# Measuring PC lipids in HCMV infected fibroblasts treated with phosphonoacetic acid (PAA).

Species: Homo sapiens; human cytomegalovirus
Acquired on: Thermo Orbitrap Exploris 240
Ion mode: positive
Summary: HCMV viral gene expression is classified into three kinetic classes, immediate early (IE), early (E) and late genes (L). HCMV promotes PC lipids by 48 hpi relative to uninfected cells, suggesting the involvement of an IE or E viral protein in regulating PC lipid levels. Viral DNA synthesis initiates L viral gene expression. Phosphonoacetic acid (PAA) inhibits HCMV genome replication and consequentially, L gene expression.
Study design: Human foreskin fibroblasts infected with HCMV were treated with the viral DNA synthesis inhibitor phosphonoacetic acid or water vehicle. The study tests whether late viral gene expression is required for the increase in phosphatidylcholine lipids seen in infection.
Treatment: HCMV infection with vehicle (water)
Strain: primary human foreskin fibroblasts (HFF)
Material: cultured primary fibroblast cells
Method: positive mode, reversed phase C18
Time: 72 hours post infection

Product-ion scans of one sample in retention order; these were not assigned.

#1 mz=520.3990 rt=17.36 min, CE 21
76.7752 100
480.8041 86
119.4461 81
197.0429 79
108.5961 79
89.4710 69

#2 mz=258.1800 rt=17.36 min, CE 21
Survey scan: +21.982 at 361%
258.1792 100
196.0045 11
133.0475 3
241.8464 3
244.0216 3

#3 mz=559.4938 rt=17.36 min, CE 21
170.1540 100
158.9637 47
507.1110 41
300.0620 39
248.9329 38
102.1275 34
389.1511 33
133.1269 32

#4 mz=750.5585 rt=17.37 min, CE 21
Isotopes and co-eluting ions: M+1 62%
88.1120 100
750.5580 55

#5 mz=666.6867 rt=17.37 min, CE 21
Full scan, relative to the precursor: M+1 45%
102.1277 100
666.6877 23
565.5646 14
445.8991 6
359.8651 6
159.0930 5

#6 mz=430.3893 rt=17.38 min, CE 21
158.9640 100
60.0808 16
430.3896 14
64.9774 14
98.9841 9
237.0121 7
360.0300 7

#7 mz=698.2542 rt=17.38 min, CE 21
698.2554 100
221.0840 68
295.1033 61
369.1223 39
299.0619 35
634.0316 34
239.0943 34
102.1275 33
175.9609 32
509.0620 31
460.2819 31
167.0564 30
311.2932 29
162.8557 29
91.0811 28
107.9653 28

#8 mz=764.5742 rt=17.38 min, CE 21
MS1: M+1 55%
102.1276 100
103.1310 44
237.2781 15
484.2884 15
564.5806 14
389.8756 14
318.3588 13
438.4485 13
590.8657 13

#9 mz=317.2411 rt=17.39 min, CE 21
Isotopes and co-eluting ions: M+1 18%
102.1277 100
181.9839 10
294.0648 10
206.7665 9
249.1310 9

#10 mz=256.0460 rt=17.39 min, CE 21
256.0459 100
194.0092 67
125.1073 13

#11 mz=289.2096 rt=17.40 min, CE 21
88.1120 100
127.0234 11
126.9971 10

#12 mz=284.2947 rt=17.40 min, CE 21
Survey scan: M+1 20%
284.2946 100
284.0552 2

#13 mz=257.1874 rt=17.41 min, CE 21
257.1875 100
195.0123 3
196.0048 1
138.1656 1
96.1031 1
77.9650 1
239.0525 1

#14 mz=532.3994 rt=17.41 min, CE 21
142.1226 100
178.0483 21
250.1801 20
56.8896 20
126.9668 19
78.8849 19
343.2613 19
340.0042 19
276.0171 18
486.4848 17

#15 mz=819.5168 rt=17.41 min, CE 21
156.1749 100
192.6599 60
133.7915 52
167.4305 51
95.2733 48
211.6218 47
92.6226 47
113.3871 47
109.6708 46
199.3443 44

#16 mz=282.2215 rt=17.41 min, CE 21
282.2216 100
197.9441 4
67.9590 4
174.9669 4
167.0149 4

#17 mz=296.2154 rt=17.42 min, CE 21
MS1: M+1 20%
296.2155 100
207.1855 42
125.1073 21

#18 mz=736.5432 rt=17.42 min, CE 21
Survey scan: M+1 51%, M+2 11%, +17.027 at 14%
736.5424 100
607.3904 13
663.4522 12
551.3277 9
495.2685 4
618.6751 3
453.0034 3
85.9803 3
344.2868 3
300.2503 3
151.9111 3
369.9534 3

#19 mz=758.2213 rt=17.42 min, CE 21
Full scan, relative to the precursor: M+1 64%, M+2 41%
758.2213 100
299.0620 22
415.0364 18
429.0880 11
359.0285 11
355.0695 10
281.0512 10
221.0846 8
149.0447 7
341.0174 7
239.0952 6
503.1082 5
225.0431 5
167.0552 3
303.0176 3
142.0039 3
180.0867 3
715.5673 3
461.1534 3
91.0461 2

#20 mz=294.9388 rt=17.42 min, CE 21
158.9638 100
221.1171 27
59.9139 16

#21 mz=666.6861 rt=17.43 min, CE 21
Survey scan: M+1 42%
102.1277 100
566.5695 17
96.9449 12
572.0732 11
596.8621 10
389.7030 10
293.1395 10
505.3846 10
159.9565 10

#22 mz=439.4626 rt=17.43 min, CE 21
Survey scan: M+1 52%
55.5837 100
56.5513 95
109.6477 92
126.5478 89
104.3036 89
201.5450 88

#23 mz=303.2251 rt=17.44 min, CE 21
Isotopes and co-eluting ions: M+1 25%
102.1276 100
88.1121 8
203.8945 7
147.0331 6

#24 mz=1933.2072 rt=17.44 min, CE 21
202.0888 100
656.1349 64
761.4790 62
647.7764 59
257.2283 58
702.6551 57
367.6771 57
324.9954 56
448.8780 55
211.7142 54
400.3496 54
825.1859 54
314.0080 53
325.7699 52
229.2634 52
179.2671 50

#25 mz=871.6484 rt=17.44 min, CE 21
209.2010 100
614.7512 16
401.0816 14
499.4225 12
98.0818 11

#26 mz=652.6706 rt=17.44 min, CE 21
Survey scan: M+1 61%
88.1120 100
71.0687 21
314.6894 20
190.1211 20
595.1920 18
596.5836 17
409.8862 17
100.9263 16
220.9440 16

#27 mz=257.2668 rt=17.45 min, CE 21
257.2667 100
195.0130 2
80.0285 1
196.0060 1
181.0254 1
179.8257 1
210.8460 1

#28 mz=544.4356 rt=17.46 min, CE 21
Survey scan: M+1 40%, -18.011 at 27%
227.0842 100
127.1205 55
336.3445 53
118.9271 52
134.9180 49
453.2596 48
132.1174 45

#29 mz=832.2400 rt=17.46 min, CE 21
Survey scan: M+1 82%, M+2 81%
832.2365 100
355.0698 65
299.0619 16
221.0842 12
281.0518 10
429.0886 10
170.1906 9
239.0957 9
158.0989 7
315.1302 6

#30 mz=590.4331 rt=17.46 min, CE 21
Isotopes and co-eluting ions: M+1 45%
102.1278 100
590.4307 38
202.0658 22
74.9147 16
239.1506 13

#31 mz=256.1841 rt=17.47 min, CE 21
256.1841 100
194.0093 5
125.1071 1
88.0757 1

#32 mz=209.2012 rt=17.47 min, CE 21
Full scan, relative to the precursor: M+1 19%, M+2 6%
209.2010 100
149.0233 4
167.0336 1

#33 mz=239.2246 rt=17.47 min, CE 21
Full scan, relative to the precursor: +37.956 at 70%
102.1276 100
133.0860 7
89.0598 7
53.0366 7

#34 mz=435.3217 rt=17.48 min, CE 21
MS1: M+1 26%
435.3275 100
166.1964 25
189.8472 24
210.1714 24
74.0665 22
186.1700 21
60.0923 21

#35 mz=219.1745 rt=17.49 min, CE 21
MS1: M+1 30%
219.1742 100
58.1633 2
51.6749 2
76.6096 2
52.2996 2
67.5558 2
52.3493 2

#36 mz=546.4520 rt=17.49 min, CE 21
156.1384 100
345.1894 45
86.8755 44
88.9435 44
191.0841 43
439.1048 40

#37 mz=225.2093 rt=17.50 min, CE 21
102.1277 100
100.1121 86
88.1121 15
160.0790 7

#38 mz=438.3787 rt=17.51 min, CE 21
239.1493 100
438.3813 61
133.0864 56
181.8212 50
331.1091 49
55.0111 44
210.9525 42
154.0362 41

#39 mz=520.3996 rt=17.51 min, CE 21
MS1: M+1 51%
513.7945 100
102.1277 96
363.1033 78
378.2278 77
65.0050 64

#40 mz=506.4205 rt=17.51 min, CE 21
116.1069 100
57.9668 89
431.4359 84
480.1694 75
58.9563 71
